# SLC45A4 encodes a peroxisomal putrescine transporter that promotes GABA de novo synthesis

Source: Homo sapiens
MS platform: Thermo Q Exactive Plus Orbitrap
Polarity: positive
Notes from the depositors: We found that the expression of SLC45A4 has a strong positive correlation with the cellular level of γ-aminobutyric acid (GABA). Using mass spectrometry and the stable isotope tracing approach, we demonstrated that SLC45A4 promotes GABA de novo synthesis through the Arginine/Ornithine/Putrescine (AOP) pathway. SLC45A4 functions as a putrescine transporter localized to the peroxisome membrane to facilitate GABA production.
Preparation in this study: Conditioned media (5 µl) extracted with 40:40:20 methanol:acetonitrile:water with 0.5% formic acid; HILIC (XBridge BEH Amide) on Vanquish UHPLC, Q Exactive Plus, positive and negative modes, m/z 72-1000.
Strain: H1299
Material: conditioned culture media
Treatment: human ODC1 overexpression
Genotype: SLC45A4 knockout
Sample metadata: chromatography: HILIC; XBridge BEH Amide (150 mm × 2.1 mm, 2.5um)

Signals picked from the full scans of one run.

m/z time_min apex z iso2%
386.906 1.77 5.6e4 - -
403.233 1.77 5.2e4 - -
302.197 1.77 5.1e4 - -
256.264 1.77 5.0e4 - -
510.901 1.77 4.9e4 - -
152.107 1.77 4.6e4 - -
593.906 1.77 2.0e5 1 -
583.933 1.77 1.2e5 1 -
582.899 1.77 8.9e4 - -
222.170 1.77 5.2e4 - -
656.949 1.77 4.9e4 - -
420.279 1.78 1.7e5 - -
424.364 1.78 5.0e4 - -
183.102 1.78 5.2e4 - -
360.363 1.78 4.5e4 - -
394.353 1.79 9.1e4 - -
402.211 1.80 4.6e4 - -
292.056 1.81 4.8e4 - -
482.406 1.82 6.7e4 - -
554.491 1.82 6.0e4 - -
636.909 1.82 4.6e4 - -
386.094 1.82 4.4e4 - -
438.380 1.83 8.2e4 - -
296.207 1.83 4.8e4 - -
241.148 1.83 4.5e4 - -
553.897 1.83 6.8e4 - -
312.166 1.83 5.8e4 - -
266.079 1.83 5.3e4 - -
385.278 1.83 4.7e4 - -
405.260 1.83 4.4e4 - -
264.061 1.84 1.3e5 - -
193.108 1.84 5.9e4 - -
73.029 1.84 4.6e4 - -
119.086 1.85 4.4e4 - -
230.989 1.86 8.8e4 - -
254.005 1.86 1.4e5 - -
269.016 1.86 1.3e5 - -
232.023 1.87 9.1e4 - -
129.019 1.87 6.6e4 - -
595.915 1.88 1.6e5 - -
